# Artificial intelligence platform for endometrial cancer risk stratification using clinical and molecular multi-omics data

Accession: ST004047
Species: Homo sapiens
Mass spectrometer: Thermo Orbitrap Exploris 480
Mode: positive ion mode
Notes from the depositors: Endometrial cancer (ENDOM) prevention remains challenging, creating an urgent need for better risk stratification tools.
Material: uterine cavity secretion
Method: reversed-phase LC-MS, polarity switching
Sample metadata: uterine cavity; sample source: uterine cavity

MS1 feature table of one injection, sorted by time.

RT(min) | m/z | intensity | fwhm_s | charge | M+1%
9.42 | 501.355 | 1.4e6 | 4 | - | -
9.42 | 483.358 | 1.3e6 | 4 | - | -
9.42 | 526.428 | 1.3e6 | 5 | - | -
9.43 | 790.558 | 1.1e7 | 9 | 1 | 46
9.43 | 521.452 | 5.7e6 | 3 | 1 | 34
9.43 | 788.544 | 4.3e6 | 11 | - | -
9.43 | 578.418 | 3.1e6 | 3 | 1 | 34
9.43 | 102.123 | 2.5e6 | 3 | - | -
9.43 | 838.558 | 2.4e6 | 11 | 1 | 65
9.43 | 780.554 | 1.7e6 | 4 | - | -
9.43 | 908.651 | 1.2e6 | 52 | 1 | 64
9.43 | 633.455 | 1.0e6 | 8 | - | -
9.43 | 674.223 | 9.0e5 | 4 | - | -
9.43 | 449.362 | 8.6e5 | 5 | - | -
9.43 | 813.546 | 8.1e5 | 15 | - | -
9.44 | 249.254 | 1.1e7 | 9 | 1 | 18
9.44 | 552.402 | 9.1e6 | 4 | 1 | 28
9.44 | 703.574 | 8.2e6 | 11 | 1 | 43
9.44 | 235.238 | 7.6e6 | 7 | 1 | 13
9.44 | 614.182 | 4.3e6 | 26 | 1 | 36
9.44 | 240.269 | 2.3e6 | 6 | - | -
9.44 | 101.107 | 1.8e6 | 38 | - | -
9.44 | 796.549 | 1.8e6 | 9 | - | -
9.44 | 477.394 | 1.5e6 | 7 | - | -
9.44 | 858.584 | 1.4e6 | 6 | - | -
9.44 | 327.235 | 1.4e6 | 6 | - | -
9.44 | 585.523 | 1.2e6 | 7 | - | -
9.44 | 277.216 | 1.1e6 | 13 | - | -
9.44 | 275.270 | 8.8e5 | 5 | - | -
9.44 | 677.481 | 8.8e5 | 13 | - | -
9.44 | 586.527 | 8.3e5 | 4 | - | -
9.44 | 952.678 | 7.8e5 | 21 | 1 | 65
9.45 | 304.300 | 1.3e7 | 72 | 1 | 27
9.45 | 72.081 | 1.1e7 | 8 | - | -
9.45 | 90.091 | 9.0e6 | 23 | - | -
9.45 | 358.277 | 7.5e6 | 5 | 1 | 20
9.45 | 566.438 | 4.7e6 | 3 | 1 | 38
9.45 | 370.277 | 4.0e6 | 4 | 1 | 25
9.45 | 409.331 | 3.7e6 | 3 | - | -
9.45 | 726.543 | 3.0e6 | 12 | 1 | 48
9.45 | 904.692 | 2.0e6 | 3 | 1 | 55
9.45 | 473.344 | 1.7e6 | 7 | - | -
9.45 | 130.123 | 1.5e6 | 97 | - | -
9.45 | 467.385 | 1.4e6 | 3 | - | -
9.45 | 812.608 | 1.3e6 | 14 | - | -
9.45 | 115.123 | 8.9e5 | 4 | - | -
9.45 | 537.447 | 8.7e5 | 7 | - | -
9.45 | 561.398 | 8.2e5 | 21 | - | -
9.46 | 436.399 | 1.4e7 | 3 | 1 | 25
9.46 | 441.355 | 1.1e7 | 3 | 1 | 28
9.46 | 76.076 | 1.0e7 | 8 | - | -
9.46 | 413.266 | 9.4e6 | 3 | 1 | 24
9.46 | 100.112 | 8.6e6 | 45 | - | -
9.46 | 135.084 | 3.6e6 | 31 | - | -
9.46 | 477.426 | 3.5e6 | 3 | - | -
9.46 | 167.034 | 3.3e6 | 3 | - | -
9.46 | 279.159 | 3.1e6 | 3 | - | -
9.46 | 144.138 | 2.2e6 | 56 | - | -
9.46 | 71.086 | 1.5e6 | 3 | - | -
9.46 | 407.255 | 1.4e6 | 3 | - | -
9.46 | 277.285 | 1.3e6 | 7 | - | -
9.46 | 495.406 | 1.2e6 | 3 | - | -
9.46 | 288.290 | 9.6e5 | 38 | - | -
9.46 | 626.520 | 8.8e5 | 11 | - | -
9.46 | 865.628 | 8.8e5 | 26 | - | -
9.46 | 399.325 | 8.2e5 | 3 | - | -
9.46 | 121.028 | 7.9e5 | 3 | - | -
9.47 | 663.453 | 4.5e6 | 6 | 1 | 54
9.47 | 860.666 | 2.4e6 | 3 | - | -
9.47 | 536.371 | 1.5e6 | 3 | - | -
9.47 | 519.404 | 1.3e6 | 6 | - | -
9.47 | 604.433 | 9.9e5 | 3 | - | -
9.47 | 325.321 | 9.0e5 | 3 | - | -
9.47 | 403.357 | 8.6e5 | 11 | - | -
9.47 | 449.396 | 8.0e5 | 3 | - | -
9.48 | 510.355 | 1.3e6 | 3 | - | -
9.48 | 593.477 | 1.1e6 | 7 | 1 | 40
9.48 | 775.565 | 9.6e5 | 3 | 2 | 72
9.48 | 529.425 | 8.9e5 | 5 | - | -
9.50 | 814.559 | 7.2e6 | 12 | 1 | 57
9.50 | 296.295 | 2.4e6 | 5 | - | -
9.50 | 575.467 | 2.3e6 | 13 | 1 | 37
9.50 | 789.546 | 2.2e6 | 10 | - | -
9.50 | 547.436 | 1.5e6 | 4 | - | -
9.51 | 816.639 | 2.0e6 | 3 | 1 | 50
9.51 | 386.309 | 1.2e6 | 4 | - | -
9.51 | 371.316 | 1.2e6 | 3 | - | -
9.51 | 753.554 | 9.5e5 | 7 | 2 | 98
9.52 | 401.283 | 1.1e7 | 4 | 1 | 23
9.52 | 72.081 | 1.0e7 | 8 | - | -
9.52 | 351.266 | 9.9e6 | 5 | 1 | 21
9.52 | 336.326 | 4.5e6 | 3 | 1 | 27
9.52 | 397.329 | 2.2e6 | 3 | - | -
9.52 | 370.331 | 1.6e6 | 3 | - | -
9.52 | 409.319 | 1.3e6 | 5 | - | -
9.52 | 319.299 | 1.2e6 | 4 | - | -
9.52 | 132.132 | 1.1e6 | 16 | - | -
9.52 | 239.141 | 9.3e5 | 5 | - | -
9.52 | 373.248 | 8.5e5 | 4 | - | -
9.53 | 375.347 | 7.7e6 | 3 | 1 | 25
9.53 | 966.435 | 6.1e6 | 7 | 1 | 60
9.53 | 423.323 | 4.6e6 | 3 | 1 | 24
9.53 | 89.116 | 4.2e6 | 35 | - | -
9.53 | 392.373 | 3.7e6 | 3 | - | -
9.53 | 211.109 | 1.4e6 | 5 | - | -
9.53 | 731.538 | 1.2e6 | 5 | 2 | 63
9.54 | 701.528 | 3.4e6 | 7 | 1 | 35
9.54 | 256.264 | 3.0e6 | 3 | - | -
9.54 | 88.076 | 2.9e6 | 87 | - | -
9.54 | 279.232 | 2.7e6 | 15 | 1 | 21
9.54 | 772.620 | 2.2e6 | 3 | 1 | 53
9.54 | 595.493 | 1.1e6 | 13 | - | -
9.54 | 297.242 | 9.1e5 | 16 | - | -
9.54 | 565.405 | 8.5e5 | 3 | - | -
9.55 | 298.311 | 6.5e6 | 4 | 1 | 26
9.55 | 702.213 | 2.6e6 | 3 | 1 | 62
9.55 | 820.618 | 2.1e6 | 9 | 1 | 46
9.55 | 617.475 | 1.4e6 | 5 | 1 | 42
9.55 | 709.526 | 1.1e6 | 3 | 2 | 99
9.55 | 485.318 | 1.0e6 | 3 | - | -
9.55 | 355.070 | 1.0e6 | 3 | - | -
9.56 | 401.341 | 6.8e6 | 3 | 1 | 26
9.56 | 577.482 | 5.2e6 | 14 | 1 | 39
9.56 | 473.318 | 3.8e6 | 3 | 1 | 43
9.56 | 559.472 | 3.3e6 | 13 | 1 | 41
9.56 | 746.569 | 2.1e6 | 10 | 1 | 55
9.56 | 653.547 | 1.0e6 | 11 | - | -
9.57 | 700.527 | 5.5e6 | 6 | - | -
9.57 | 728.587 | 2.7e6 | 3 | 1 | 48
9.57 | 415.299 | 1.4e6 | 3 | - | -
9.57 | 654.551 | 1.2e6 | 5 | - | -
9.57 | 405.373 | 9.5e5 | 13 | 1 | 43
9.57 | 559.508 | 8.8e5 | 4 | - | -
9.58 | 842.589 | 4.9e6 | 13 | 1 | 42
9.59 | 90.091 | 8.4e6 | 3 | - | -
9.59 | 280.250 | 2.0e6 | 3 | - | -
9.59 | 463.378 | 1.8e6 | 4 | 1 | 35
9.59 | 435.347 | 1.1e6 | 6 | - | -
9.61 | 684.562 | 3.0e6 | 3 | 1 | 51
9.61 | 76.039 | 2.4e6 | 30 | - | -
9.61 | 773.588 | 1.4e6 | 11 | - | -
9.61 | 665.500 | 9.3e5 | 3 | 2 | 87
9.61 | 562.423 | 8.0e5 | 3 | 1 | 57
9.62 | 840.575 | 5.1e6 | 7 | 1 | 51
9.62 | 326.342 | 2.3e6 | 3 | 1 | 22
9.62 | 575.502 | 2.1e6 | 7 | 1 | 34
9.62 | 505.425 | 1.2e6 | 15 | 1 | 43
9.62 | 601.518 | 1.2e6 | 9 | 1 | 55
9.62 | 646.501 | 9.0e5 | 6 | - | -
9.63 | 75.055 | 6.3e6 | 12 | - | -
9.64 | 90.091 | 8.9e6 | 7 | - | -
9.64 | 640.536 | 2.7e6 | 3 | 1 | 41
9.64 | 627.535 | 1.9e6 | 6 | - | -
9.64 | 557.387 | 1.5e6 | 3 | 1 | 38
9.65 | 117.110 | 5.9e6 | 86 | - | -
9.65 | 499.334 | 4.8e6 | 3 | 1 | 39
9.65 | 768.552 | 2.9e6 | 5 | 1 | 48
9.65 | 772.585 | 2.9e6 | 10 | - | -
9.65 | 520.376 | 2.1e6 | 3 | 1 | 30
9.65 | 819.593 | 1.8e6 | 11 | - | -
9.65 | 623.316 | 1.2e6 | 4 | - | -
9.65 | 131.118 | 1.2e6 | 42 | - | -
9.65 | 643.486 | 1.0e6 | 5 | 2 | 55
9.65 | 588.439 | 8.2e5 | 3 | - | -
9.66 | 494.360 | 2.4e6 | 4 | 1 | 37
9.66 | 601.335 | 1.4e6 | 5 | - | -
9.66 | 1002.765 | 1.3e6 | 3 | - | -
9.66 | 565.313 | 1.3e6 | 5 | - | -
9.67 | 341.305 | 9.2e6 | 8 | 1 | 25
9.67 | 583.324 | 8.4e6 | 5 | 1 | 30
9.67 | 742.574 | 7.3e6 | 9 | 1 | 52
9.67 | 288.269 | 7.0e6 | 3 | 1 | 21
9.67 | 796.549 | 3.6e6 | 4 | 1 | 60
9.67 | 820.600 | 2.1e6 | 11 | - | -
9.67 | 822.564 | 2.1e6 | 4 | 1 | 50
9.67 | 262.253 | 1.9e6 | 3 | - | -
9.67 | 327.253 | 1.3e6 | 3 | - | -
9.67 | 268.300 | 9.4e5 | 7 | - | -
9.67 | 621.473 | 9.0e5 | 3 | 2 | 43
9.67 | 834.109 | 8.6e5 | 4 | - | -
9.67 | 628.537 | 8.5e5 | 7 | - | -
9.68 | 358.277 | 9.2e6 | 7 | 1 | 24
9.68 | 772.548 | 7.0e6 | 8 | 1 | 44
9.68 | 836.616 | 3.2e6 | 9 | 1 | 55
9.68 | 596.510 | 2.6e6 | 3 | 1 | 52
9.68 | 777.574 | 2.1e6 | 24 | 1 | 44
9.68 | 336.326 | 1.5e6 | 3 | - | -
9.68 | 546.391 | 1.3e6 | 3 | - | -
9.68 | 513.350 | 1.1e6 | 4 | - | -
9.68 | 717.261 | 9.2e5 | 34 | - | -
9.69 | 72.081 | 1.0e7 | 9 | - | -
9.69 | 798.564 | 6.0e6 | 10 | 1 | 49
9.69 | 818.589 | 3.7e6 | 12 | - | -
9.69 | 800.579 | 3.2e6 | 9 | 1 | 45
9.69 | 132.135 | 2.9e6 | 5 | - | -
9.69 | 774.560 | 2.6e6 | 10 | - | -
9.69 | 958.740 | 1.9e6 | 3 | - | -
9.69 | 756.553 | 1.9e6 | 7 | 1 | 43
9.69 | 415.299 | 1.1e6 | 4 | - | -
9.70 | 526.314 | 1.0e7 | 5 | 1 | 29
9.70 | 508.303 | 1.2e6 | 4 | - | -
9.70 | 103.087 | 9.9e5 | 65 | - | -
9.72 | 135.084 | 3.0e6 | 7 | - | -
9.72 | 564.439 | 2.9e6 | 6 | 1 | 35
9.72 | 491.443 | 2.0e6 | 3 | 1 | 46
9.72 | 552.483 | 1.8e6 | 3 | - | -
9.72 | 510.452 | 1.0e6 | 7 | - | -
9.72 | 281.248 | 8.7e5 | 7 | - | -
9.73 | 310.310 | 2.6e6 | 3 | - | -
9.74 | 429.314 | 1.4e7 | 3 | 1 | 23
9.74 | 914.714 | 2.5e6 | 3 | 1 | 68
9.74 | 775.566 | 1.2e6 | 9 | - | -
9.74 | 821.602 | 9.9e5 | 20 | - | -
9.74 | 90.067 | 9.8e5 | 9 | - | -
9.75 | 132.145 | 1.1e6 | 16 | - | -
9.76 | 376.288 | 1.5e6 | 5 | - | -
9.77 | 509.324 | 7.6e6 | 4 | 1 | 32
9.77 | 590.454 | 2.5e6 | 6 | 1 | 49
9.77 | 624.541 | 8.9e5 | 11 | 1 | 45
9.78 | 776.232 | 2.5e6 | 2 | 1 | 48
9.78 | 374.342 | 2.5e6 | 3 | 1 | 31
9.78 | 538.422 | 1.1e6 | 6 | - | -
9.78 | 702.541 | 1.0e6 | 6 | 1 | 35
9.79 | 72.081 | 1.2e7 | 5 | - | -
9.79 | 76.076 | 1.0e7 | 20 | - | -
9.79 | 870.687 | 3.5e6 | 3 | 1 | 46
9.79 | 501.349 | 1.3e6 | 4 | - | -
9.80 | 711.494 | 5.8e6 | 3 | 1 | 45
9.80 | 653.441 | 3.0e6 | 3 | 1 | 54
9.80 | 826.596 | 2.2e6 | 20 | 1 | 48
9.80 | 824.579 | 1.9e6 | 15 | 1 | 59
9.80 | 670.467 | 1.5e6 | 3 | 1 | 33
9.80 | 329.243 | 1.2e6 | 3 | - | -
9.81 | 321.315 | 1.2e7 | 3 | 1 | 24
9.81 | 675.676 | 6.2e6 | 3 | 1 | 55
9.81 | 303.305 | 2.9e6 | 3 | - | -
9.81 | 268.264 | 1.9e6 | 3 | - | -
9.81 | 254.248 | 1.2e6 | 3 | - | -
9.81 | 240.232 | 1.2e6 | 3 | - | -
9.81 | 296.295 | 9.6e5 | 3 | - | -
9.83 | 282.279 | 1.6e6 | 5 | - | -
9.83 | 878.568 | 1.4e6 | 5 | 1 | 66
9.83 | 507.438 | 9.9e5 | 3 | - | -
9.83 | 429.372 | 9.6e5 | 7 | - | -
9.83 | 226.217 | 8.5e5 | 3 | - | -
9.83 | 579.498 | 8.3e5 | 15 | - | -
9.84 | 366.323 | 6.3e6 | 3 | 1 | 20
9.84 | 826.661 | 4.4e6 | 3 | 1 | 53
9.84 | 102.123 | 2.0e6 | 9 | - | -
9.84 | 828.554 | 1.2e6 | 5 | 1 | 51
9.84 | 682.582 | 1.0e6 | 5 | 1 | 36
9.85 | 398.363 | 4.4e6 | 3 | 1 | 30
9.85 | 752.558 | 2.0e6 | 5 | 1 | 51
9.85 | 744.553 | 2.0e6 | 10 | 1 | 54
9.85 | 83.061 | 1.8e6 | 90 | - | -
9.85 | 451.355 | 1.5e6 | 3 | 1 | 26
9.85 | 435.287 | 9.4e5 | 4 | - | -
9.86 | 429.314 | 1.2e7 | 4 | 1 | 27
9.86 | 603.534 | 1.3e6 | 11 | 1 | 49
9.86 | 718.537 | 1.1e6 | 5 | - | -
9.86 | 577.518 | 1.1e6 | 5 | - | -
9.86 | 606.450 | 1.1e6 | 5 | 1 | 36
9.87 | 393.370 | 1.2e7 | 4 | 1 | 26
9.88 | 75.055 | 6.0e6 | 6 | - | -
9.88 | 93.037 | 1.9e6 | 77 | - | -
9.88 | 103.095 | 1.4e6 | 84 | - | -
9.88 | 740.621 | 7.9e5 | 8 | - | -
9.89 | 782.635 | 4.9e6 | 3 | 1 | 45
9.89 | 135.084 | 3.2e6 | 30 | - | -
9.89 | 808.584 | 1.6e6 | 9 | 1 | 58
9.89 | 380.352 | 1.2e6 | 3 | - | -
9.89 | 561.487 | 1.1e6 | 21 | - | -
9.89 | 98.097 | 1.1e6 | 73 | - | -
9.89 | 85.623 | 8.9e5 | 8 | - | -
9.90 | 90.091 | 1.0e7 | 14 | - | -
9.90 | 100.112 | 9.2e6 | 29 | - | -
9.90 | 263.270 | 8.6e6 | 7 | 1 | 19
9.90 | 98.984 | 6.0e6 | 3 | - | -
9.90 | 284.295 | 2.0e6 | 3 | - | -
9.90 | 341.268 | 1.8e6 | 3 | - | -
9.90 | 1002.692 | 1.6e6 | 3 | 2 | 75
9.90 | 502.410 | 1.4e6 | 3 | - | -
9.91 | 249.254 | 1.4e7 | 7 | 1 | 18
9.91 | 235.238 | 8.4e6 | 6 | 1 | 17
9.91 | 796.620 | 4.9e6 | 11 | 1 | 52
9.91 | 718.574 | 2.6e6 | 8 | 1 | 47
9.91 | 326.288 | 2.1e6 | 5 | 1 | 20
9.91 | 268.300 | 1.6e6 | 8 | - | -
9.91 | 355.266 | 1.4e6 | 3 | - | -
9.91 | 750.584 | 1.1e6 | 3 | - | -
9.91 | 811.668 | 1.1e6 | 17 | 1 | 76
9.91 | 360.326 | 9.7e5 | 3 | - | -
9.91 | 275.270 | 8.3e5 | 7 | - | -
9.92 | 102.124 | 4.6e6 | 5 | - | -
9.92 | 87.401 | 1.9e6 | 18 | - | -
9.92 | 277.285 | 1.6e6 | 7 | 1 | 20
9.92 | 980.678 | 1.6e6 | 3 | 2 | 95
9.92 | 752.521 | 9.4e5 | 5 | - | -
9.92 | 437.350 | 9.4e5 | 6 | - | -
9.92 | 87.512 | 9.3e5 | 19 | - | -
9.94 | 854.569 | 1.1e7 | 3 | 1 | 52
9.94 | 812.616 | 7.8e6 | 9 | 1 | 49
9.94 | 958.667 | 2.0e6 | 3 | 2 | 106
9.94 | 774.563 | 2.0e6 | 8 | - | -
9.94 | 994.467 | 1.4e6 | 7 | 1 | 87
9.94 | 684.202 | 1.3e6 | 4 | 1 | 68
9.94 | 802.593 | 1.0e6 | 19 | - | -
9.95 | 379.297 | 6.4e6 | 6 | 1 | 25
9.95 | 738.608 | 5.2e6 | 3 | 1 | 39
9.95 | 783.572 | 1.4e6 | 9 | - | -
9.95 | 469.368 | 1.3e6 | 6 | 1 | 32
9.96 | 102.123 | 2.1e6 | 9 | - | -
9.96 | 870.603 | 1.6e6 | 5 | 1 | 53
9.96 | 936.652 | 1.2e6 | 3 | 2 | 123
9.96 | 679.448 | 9.2e5 | 3 | - | -
9.97 | 84.510 | 2.9e6 | 8 | - | -
9.97 | 354.373 | 2.8e6 | 4 | 1 | 23
9.97 | 84.621 | 1.4e6 | 8 | - | -
9.97 | 102.122 | 1.0e6 | 10 | - | -
9.98 | 87.100 | 2.1e6 | 85 | - | -
9.98 | 778.576 | 1.4e6 | 5 | 1 | 45
9.98 | 421.401 | 1.2e6 | 4 | - | -
9.98 | 796.549 | 1.1e6 | 5 | - | -
9.98 | 818.639 | 1.1e6 | 7 | 1 | 59
9.99 | 119.126 | 1.3e7 | 16 | - | -
9.99 | 75.055 | 5.1e6 | 18 | - | -
9.99 | 102.132 | 2.2e6 | 12 | - | -
9.99 | 914.641 | 1.3e6 | 4 | 2 | 91
10.00 | 392.389 | 2.2e6 | 3 | - | -
10.00 | 548.407 | 1.1e6 | 3 | - | -
10.00 | 850.251 | 1.0e6 | 3 | - | -
10.01 | 673.528 | 6.0e6 | 6 | 1 | 37
10.01 | 734.570 | 3.8e6 | 7 | 1 | 48
10.01 | 647.512 | 1.7e6 | 5 | 1 | 30
10.01 | 893.129 | 1.1e6 | 5 | - | -
10.01 | 1004.780 | 9.7e5 | 3 | - | -
10.02 | 442.354 | 4.8e6 | 3 | 1 | 29
10.02 | 694.582 | 3.9e6 | 3 | 1 | 50
10.02 | 778.537 | 3.9e6 | 5 | 1 | 42
10.02 | 801.583 | 9.8e5 | 12 | - | -
10.03 | 72.081 | 1.0e7 | 5 | - | -
10.03 | 76.076 | 9.7e6 | 7 | - | -
10.03 | 157.170 | 2.5e6 | 100 | - | -
10.03 | 102.123 | 2.3e6 | 3 | - | -
10.05 | 537.355 | 1.1e7 | 4 | 1 | 36
10.05 | 804.554 | 7.2e6 | 11 | 1 | 58
10.05 | 960.755 | 1.4e6 | 2 | - | -
10.05 | 419.351 | 1.0e6 | 3 | - | -
10.06 | 90.091 | 1.0e7 | 8 | - | -
10.06 | 565.566 | 2.6e6 | 7 | 1 | 33
10.06 | 898.717 | 1.4e6 | 3 | - | -
10.07 | 752.558 | 5.7e6 | 5 | 1 | 44
10.07 | 431.352 | 4.0e6 | 3 | 1 | 33
10.07 | 788.523 | 1.8e6 | 5 | 1 | 51
10.09 | 650.556 | 2.8e6 | 3 | 1 | 38
10.09 | 916.729 | 1.6e6 | 3 | 1 | 57
10.10 | 338.342 | 3.5e6 | 4 | 1 | 24
10.10 | 856.584 | 2.2e6 | 11 | - | -
10.11 | 854.692 | 1.5e6 | 3 | 1 | 56
10.11 | 836.543 | 7.8e5 | 9 | - | -
10.12 | 402.373 | 2.3e6 | 3 | 1 | 32
10.12 | 872.703 | 1.9e6 | 3 | 1 | 45
10.13 | 385.274 | 1.8e6 | 5 | 1 | 31
10.13 | 798.565 | 1.6e6 | 6 | 1 | 53
10.13 | 822.639 | 1.2e6 | 9 | 1 | 54
10.13 | 849.506 | 1.0e6 | 4 | - | -
10.15 | 72.081 | 1.1e7 | 11 | - | -
10.15 | 627.534 | 6.7e6 | 6 | 1 | 50
10.15 | 118.117 | 1.3e6 | 19 | - | -
10.15 | 795.608 | 1.2e6 | 7 | - | -
10.17 | 366.373 | 2.2e6 | 3 | - | -
10.17 | 828.677 | 2.1e6 | 3 | 1 | 64
10.17 | 857.587 | 1.7e6 | 9 | - | -
10.17 | 738.508 | 9.4e5 | 3 | 1 | 45
10.17 | 842.672 | 8.7e5 | 3 | - | -
10.18 | 810.666 | 2.1e6 | 3 | 1 | 47
10.18 | 606.531 | 1.7e6 | 3 | - | -
10.19 | 754.538 | 1.1e7 | 6 | 1 | 47
10.19 | 144.138 | 1.9e6 | 15 | - | -
10.20 | 764.522 | 3.7e6 | 5 | 1 | 50
10.20 | 784.651 | 2.2e6 | 3 | 1 | 62
10.20 | 623.504 | 1.5e6 | 5 | 1 | 51
10.21 | 429.373 | 1.0e7 | 4 | 1 | 36
10.21 | 90.092 | 9.4e6 | 7 | - | -
10.21 | 340.357 | 9.7e5 | 4 | - | -
10.22 | 89.619 | 2.7e6 | 6 | - | -
10.22 | 792.553 | 2.2e6 | 7 | 1 | 61
10.22 | 89.731 | 1.4e6 | 6 | - | -
10.22 | 844.525 | 8.4e5 | 6 | 1 | 49
10.23 | 507.438 | 3.2e6 | 4 | 1 | 31
10.23 | 728.522 | 1.6e6 | 7 | 1 | 43
10.23 | 798.642 | 9.6e5 | 3 | 1 | 46
10.24 | 72.081 | 1.1e7 | 3 | - | -
10.24 | 865.627 | 1.0e6 | 8 | - | -
10.26 | 740.624 | 2.4e6 | 3 | 1 | 44
10.26 | 766.640 | 2.1e6 | 3 | 1 | 54
10.26 | 738.507 | 9.2e5 | 3 | - | -
10.27 | 75.055 | 4.6e6 | 13 | - | -
10.27 | 477.464 | 2.1e6 | 4 | 1 | 42
10.27 | 774.564 | 2.0e6 | 5 | 1 | 51
